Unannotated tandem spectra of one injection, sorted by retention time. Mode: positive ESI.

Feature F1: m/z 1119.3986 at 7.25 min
156.086=7 250.960=7 259.244=9 265.956=8 385.164=7 388.844=8 433.176=13 476.397=8 526.096=8 537.393=100 537.584=8 538.395=26 539.396=12 539.432=9 540.373=11 570.932=10 621.634=7 877.671=9

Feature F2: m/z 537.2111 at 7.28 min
129.989=14 246.022=16 266.050=17 270.309=16 323.379=17 341.110=18 361.335=16 368.185=16 369.203=100 370.220=14 382.766=24 401.708=18 424.915=16 467.718=14 475.333=16 488.884=16 516.119=17 534.347=15

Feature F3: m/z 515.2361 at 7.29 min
105.001=8 106.991=4 112.996=4 115.022=35 119.012=7 121.014=5 124.059=4 133.032=12 135.029=4 137.137=4 143.017=100 144.019=17 145.013=4 145.033=5 161.029=17 163.026=4 185.068=4 513.346=4

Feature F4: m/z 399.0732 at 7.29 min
101.904=60 132.942=73 147.086=85 160.937=80 210.088=55 213.073=64 230.093=100 233.055=53 237.175=49 243.068=58 279.746=9 283.259=93 296.305=60 312.288=56 384.188=45 396.281=38

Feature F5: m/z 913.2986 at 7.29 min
132.891=9 150.092=8 156.134=11 157.134=8 215.117=9 258.837=9 270.201=9 300.165=11 358.303=17 394.287=8 395.208=9 397.245=9 399.211=100 400.213=27 401.217=11 457.364=9 537.388=14 539.405=10

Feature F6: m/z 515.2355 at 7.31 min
98.992=5 104.005=4 104.999=13 106.007=5 115.023=34 117.019=5 119.017=4 132.898=5 133.033=18 143.017=100 144.019=9 144.039=5 161.026=11 227.126=4 327.195=4 496.248=6 512.315=4 513.288=5

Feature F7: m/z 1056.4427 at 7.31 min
537.394=100 538.398=95 539.396=40 540.396=11 541.394=2

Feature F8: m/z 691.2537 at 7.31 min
171.062=42 184.890=92 228.945=38 234.903=41 278.220=43 348.134=40 366.118=43 422.825=52 537.380=100 537.425=46 538.406=70 605.476=54 606.441=77 621.425=40 622.390=56 632.445=46 661.445=46 689.055=45

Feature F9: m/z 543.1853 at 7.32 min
162.933=30 168.942=35 181.054=31 195.019=28 216.983=30 223.062=38 224.993=30 232.945=29 234.983=33 256.961=34 263.035=30 268.970=31 331.109=31 463.210=32 498.392=28 539.931=28 540.402=100 541.379=60

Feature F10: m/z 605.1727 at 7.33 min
188.062=12 200.869=13 212.969=10 215.109=12 223.149=20 283.262=11 297.303=11 329.124=13 369.205=12 493.963=11 517.300=11 527.307=14 537.390=100 538.393=27 539.405=12 578.448=14 584.798=11 603.445=78

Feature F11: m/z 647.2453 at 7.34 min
121.015=71 122.019=61 147.111=63 153.002=66 155.018=64 173.075=63 190.117=71 222.973=90 242.917=87 347.169=64 386.372=68 390.314=66 393.291=69 401.166=69 535.312=68 537.380=100 538.383=76 645.222=63

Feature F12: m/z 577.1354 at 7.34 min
175.102=41 198.949=32 216.896=38 240.956=100 242.962=44 244.962=25 329.201=23 401.712=34 402.495=23 408.237=26 409.132=40 409.167=57 410.125=30 411.147=32 433.255=35 468.447=28 575.255=30 575.416=57

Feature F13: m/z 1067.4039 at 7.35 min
252.881=8 282.827=9 285.175=11 315.175=14 360.870=12 518.066=10 537.392=53 538.391=14 539.391=9 540.391=9 551.408=11 553.241=22 553.368=100 554.258=9 554.375=51 555.363=14 556.368=9 559.497=9

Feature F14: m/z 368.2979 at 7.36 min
149.097=62 203.055=77 263.951=67 300.966=22 324.311=100 366.172=90 366.764=8

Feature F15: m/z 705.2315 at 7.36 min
97.059=57 125.054=45 200.863=57 226.942=41 260.139=52 357.156=56 424.386=53 518.328=43 521.114=44 537.394=92 537.434=44 538.425=44 549.365=43 592.379=48 593.406=47 621.487=57 692.493=50 703.514=100

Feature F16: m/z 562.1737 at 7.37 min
142.936=31 266.947=33 279.287=34 283.259=47 305.196=40 308.222=36 439.926=37 514.389=37 515.311=29 527.202=30 529.384=22 554.855=20 559.158=37 559.426=70 560.250=26 560.307=30 560.368=42 560.419=100

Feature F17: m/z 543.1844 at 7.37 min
171.036=27 180.941=49 181.054=31 207.991=28 209.072=26 215.161=34 222.979=26 231.954=26 234.995=27 235.016=40 236.949=30 247.026=36 261.058=26 267.979=28 289.073=25 300.814=28 540.392=100 541.366=30

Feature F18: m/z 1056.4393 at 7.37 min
369.203=1 537.394=100 538.256=1 538.398=76 539.398=35 540.396=10 541.396=4

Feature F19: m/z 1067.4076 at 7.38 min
185.895=13 264.199=12 276.904=13 313.175=16 341.860=13 349.911=14 387.159=14 390.876=13 484.691=12 537.392=53 538.396=22 539.394=12 551.406=16 553.368=100 554.257=28 554.372=52 555.372=31 555.465=13

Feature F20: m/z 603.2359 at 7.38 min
183.130=15 212.145=21 213.140=15 232.157=13 265.969=17 274.138=14 292.739=12 360.881=15 365.227=16 491.436=15 492.420=17 494.241=13 517.372=14 537.396=100 538.400=39 539.407=13 601.295=15 601.661=13

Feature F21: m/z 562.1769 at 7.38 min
140.146=11 150.097=16 162.945=17 175.962=12 195.063=15 224.939=12 226.937=13 241.916=14 357.163=12 457.232=11 495.822=13 503.608=12 543.368=12 546.411=15 559.424=100 560.314=12 560.410=26 560.448=24

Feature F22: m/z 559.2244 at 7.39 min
282.281=70 311.300=83 326.126=65 335.808=59 341.404=63 363.343=78 375.137=70 384.340=81 416.802=78 451.243=100 465.449=63 471.479=65 489.734=70 515.211=80 531.524=57 550.924=63 555.338=63 557.352=65

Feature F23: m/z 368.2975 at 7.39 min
126.971=100 161.076=44 175.147=63 184.882=84 223.065=30 245.798=72 358.247=91 366.053=28

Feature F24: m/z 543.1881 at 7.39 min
134.050=42 151.032=47 160.952=43 162.960=60 182.945=49 216.988=62 218.005=50 222.973=44 226.997=42 231.000=51 233.001=54 276.063=49 329.113=47 453.275=48 477.192=49 540.375=73 540.869=100 541.375=48

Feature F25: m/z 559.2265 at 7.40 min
131.160=36 144.080=37 158.958=32 225.118=27 227.249=24 291.874=28 301.212=100 311.345=32 382.975=30 417.021=34 473.352=30 474.363=39 518.341=27 537.399=42 537.768=34 553.434=24 557.365=26 557.435=30

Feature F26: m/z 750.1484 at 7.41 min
122.884=9 189.119=9 351.065=9 369.201=10 387.212=10 487.185=12 538.391=13 631.428=11 653.329=20 693.352=14 693.409=10 694.348=12 695.319=13 695.360=12 709.375=100 710.383=48 711.375=47 712.376=27

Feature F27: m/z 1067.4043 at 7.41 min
107.963=13 147.995=14 243.938=21 313.170=12 385.292=14 420.185=12 500.156=12 537.390=64 538.391=19 551.414=32 551.493=13 552.406=13 553.263=18 553.365=100 554.269=16 554.374=19 555.370=19 555.956=14

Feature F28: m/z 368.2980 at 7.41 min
97.104=100 123.111=79 239.994=10 282.281=83 324.328=79 325.321=83 366.235=85 366.300=25

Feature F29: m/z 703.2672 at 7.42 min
160.911=51 183.059=54 240.068=58 349.125=65 357.140=57 367.129=94 479.211=62 486.861=53 550.348=54 562.372=78 591.370=86 592.357=57 617.458=54 618.635=61 672.293=71 699.995=100 700.485=67 701.576=58

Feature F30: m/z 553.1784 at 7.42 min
129.989=36 138.127=33 151.968=30 183.178=45 184.889=38 222.106=28 296.342=38 298.350=32 301.213=90 317.273=38 376.321=33 426.224=32 549.648=28 550.606=100 550.643=39 551.267=35 551.404=32 551.634=60

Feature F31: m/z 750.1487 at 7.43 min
137.079=10 189.163=9 209.128=11 253.078=9 426.680=9 471.159=8 537.391=17 631.428=12 653.325=17 655.305=10 693.340=9 694.367=9 695.391=13 709.378=100 710.385=54 711.374=55 712.385=21 747.595=11

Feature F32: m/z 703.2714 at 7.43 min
236.161=44 251.086=43 298.281=45 316.798=48 359.166=44 388.142=41 437.194=44 438.323=60 451.352=47 558.432=41 563.386=43 591.376=100 592.374=63 623.740=49 645.342=44 699.474=47 699.522=41 701.441=44

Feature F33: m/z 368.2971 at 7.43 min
144.958=81 183.121=88 193.892=52 268.982=85 301.227=38 312.386=56 321.178=63 322.888=100 360.238=52 366.311=71

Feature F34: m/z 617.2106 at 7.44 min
150.937=25 168.940=23 192.871=25 225.144=30 234.985=24 240.957=100 241.966=43 242.958=70 249.018=25 309.323=29 391.308=26 409.144=71 551.413=23 559.274=23 560.381=25 577.342=36 579.319=64 584.373=24

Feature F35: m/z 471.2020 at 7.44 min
116.058=67 117.055=54 154.120=83 172.118=96 176.876=25 214.758=71 286.032=71 288.038=65 309.042=50 340.048=75 403.808=100 432.198=69 464.971=48 467.989=38 469.199=71 469.281=52 469.488=67

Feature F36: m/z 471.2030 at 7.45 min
116.055=100 158.129=23 172.112=42 174.113=22 187.146=32 222.851=39 260.242=26 266.862=31 330.693=22 358.375=25 361.937=29 362.184=15 381.058=36 396.262=27 417.229=24 430.191=43 441.250=31 453.122=32

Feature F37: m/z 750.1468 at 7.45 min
158.968=14 251.080=14 301.204=11 375.180=11 479.765=12 487.179=16 631.410=14 668.563=11 693.344=36 694.351=20 695.346=11 708.354=11 709.378=100 710.378=83 711.379=64 712.386=34 713.394=11 748.506=16

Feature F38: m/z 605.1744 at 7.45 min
147.060=20 217.043=17 253.835=17 280.189=20 293.107=16 315.939=20 323.225=21 430.286=24 459.892=16 521.068=16 526.772=16 533.278=20 537.391=100 537.460=23 538.390=94 538.984=24 539.034=18 540.426=20

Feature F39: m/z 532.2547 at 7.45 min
115.021=32 143.014=100 144.018=31 164.920=39 168.937=25 171.114=30 206.158=24 301.224=25 387.053=53 389.170=25 403.173=28 482.385=32 485.392=27 487.337=25 487.499=29 496.323=39 513.613=44 529.371=35

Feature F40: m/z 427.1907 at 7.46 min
133.045=42 137.133=41 157.102=65 162.963=49 184.887=45 191.125=62 209.878=38 212.142=64 233.213=64 267.064=60 308.113=55 311.291=100 354.288=41 359.231=42 387.280=40 396.729=35 411.359=40 424.431=44

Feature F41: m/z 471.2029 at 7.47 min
109.101=52 116.058=56 130.075=51 172.115=100 185.985=50 209.046=52 247.091=6 257.967=45 362.184=40 365.133=45 428.167=71 435.005=43 469.395=40

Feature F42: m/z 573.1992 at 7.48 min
104.055=74 168.942=67 194.952=54 200.868=67 216.922=66 235.926=62 240.957=69 273.961=52 300.344=52 315.242=59 347.247=70 371.175=84 438.920=57 461.302=61 526.311=100 527.339=75 541.852=70 571.352=56

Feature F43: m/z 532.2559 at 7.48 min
123.112=63 143.015=64 143.052=53 161.023=51 211.027=53 211.047=23 243.836=64 369.205=30 375.334=36 378.824=60 381.793=37 484.262=44 487.315=47 497.331=49 514.362=33 529.372=100 530.371=88 530.385=69

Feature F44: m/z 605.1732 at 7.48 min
107.092=29 129.989=41 132.983=19 164.062=28 299.145=26 345.110=20 370.220=21 469.300=26 517.375=21 534.424=20 536.358=20 537.396=100 538.394=51 539.381=18 539.412=45 545.412=22 550.074=21 603.436=19

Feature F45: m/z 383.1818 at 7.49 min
136.863=65 154.117=10 157.024=76 195.094=82 284.996=55 318.329=10 325.325=82 335.148=71 354.872=100

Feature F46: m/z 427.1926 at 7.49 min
110.963=52 177.835=94 229.182=40 231.093=75 234.738=100 240.975=50 279.822=79 311.291=63 312.295=69 312.367=10 327.803=81 335.155=63 351.248=48 382.053=79 408.880=73 423.283=37 425.222=48

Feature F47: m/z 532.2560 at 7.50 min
115.022=41 143.015=47 145.010=12 158.961=12 184.887=13 228.126=13 233.186=13 287.228=18 342.272=16 401.137=16 445.246=16 469.303=12 492.393=12 500.312=17 501.252=18 509.421=13 529.371=100 530.373=30

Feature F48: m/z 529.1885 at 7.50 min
116.086=72 140.146=74 143.016=81 144.018=87 156.947=70 184.885=100 200.865=79 205.119=87 211.024=57 213.960=57 226.946=68 237.997=72 272.854=51 354.149=55 457.321=83 466.152=70 523.387=70 526.141=68

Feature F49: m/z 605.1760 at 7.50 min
95.091=15 129.989=21 178.994=21 226.956=20 264.892=22 307.240=16 320.850=18 369.212=21 385.160=21 407.758=16 420.152=17 452.804=19 491.303=15 537.191=19 537.395=100 538.396=28 603.404=31 603.478=16

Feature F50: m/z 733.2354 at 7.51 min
122.919=70 145.188=71 165.099=68 179.154=65 223.104=67 233.073=73 242.919=70 261.067=71 279.088=92 283.976=79 371.165=100 506.286=71 537.344=71 545.378=67 661.428=68 673.457=100 687.530=67 730.526=78

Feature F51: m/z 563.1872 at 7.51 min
129.984=28 143.021=41 191.031=49 226.952=31 252.865=47 271.144=39 281.305=40 338.853=46 379.017=34 389.248=38 429.287=30 473.369=32 481.572=32 493.268=32 544.463=29 560.442=31 561.398=100 563.183=38

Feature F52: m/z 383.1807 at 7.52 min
124.061=10 133.100=100 156.100=73 164.164=81 319.833=10 349.388=10 352.895=75 368.368=10 370.142=77

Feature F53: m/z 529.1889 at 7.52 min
143.018=100 161.043=45 226.167=62 252.878=72 259.077=61 260.116=41 268.099=43 332.073=39 342.261=54 346.342=47 362.232=42 380.833=51 443.225=53 459.870=46 475.828=39 496.322=57 496.841=51 527.411=46

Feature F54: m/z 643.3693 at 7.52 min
117.012=37 121.014=37 133.096=36 137.005=37 137.032=44 153.006=100 171.018=40 175.112=46 189.094=42 191.023=37 229.062=43 283.269=53 371.161=80 373.308=62 391.303=58 399.485=37 439.224=44 483.941=46

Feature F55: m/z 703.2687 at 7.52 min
158.969=100 197.215=97 198.994=68 226.955=67 226.979=67 341.183=64 346.775=76 347.717=71 423.177=68 526.269=97 527.694=67 535.316=65 591.382=65 671.427=65 682.747=70 700.006=68 701.428=70 701.492=60

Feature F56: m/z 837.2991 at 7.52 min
194.997=65 245.086=75 259.100=70 277.099=98 304.977=75 315.079=65 325.282=70 325.803=72 362.929=68 423.164=60 430.905=75 438.265=100 507.402=65 540.583=60 545.392=67 571.446=72 620.915=70 624.113=67

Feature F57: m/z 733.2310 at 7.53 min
175.128=88 180.952=89 193.075=82 206.086=86 215.062=80 222.144=73 228.063=100 233.082=86 243.068=89 279.090=71 280.148=82 335.206=73 353.887=80 391.195=79 409.282=82 481.257=79 507.394=73 731.580=82

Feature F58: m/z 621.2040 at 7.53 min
184.886=44 226.955=52 240.959=100 241.973=44 242.965=70 268.989=44 309.330=46 311.289=47 331.090=57 409.160=92 412.139=45 537.402=71 538.382=54 577.338=81 579.989=51 581.370=46 584.878=46 619.409=51

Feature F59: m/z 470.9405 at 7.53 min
116.052=28 121.071=100 129.987=48 172.117=82 173.043=84 173.119=88 190.941=78 239.048=50 301.179=86 312.833=56 336.815=66 343.867=10 345.272=30 385.297=50 469.312=72

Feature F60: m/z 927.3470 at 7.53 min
116.054=25 172.117=65 218.935=18 243.071=18 264.935=17 320.294=15 377.693=17 380.821=17 415.188=64 416.111=15 416.189=41 417.196=25 468.183=15 472.235=16 537.392=100 538.406=22 539.395=21 704.478=17

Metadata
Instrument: maXis
Preparation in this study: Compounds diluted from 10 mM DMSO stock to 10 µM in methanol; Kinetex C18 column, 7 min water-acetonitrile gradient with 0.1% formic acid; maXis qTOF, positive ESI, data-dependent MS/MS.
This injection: run type: standard; method: Bruker maXis qTOF, positive ESI, C18 reversed phase LC-MS/MS; material: natural product library compound MLS001140850
Title: NIH Natural Products Library
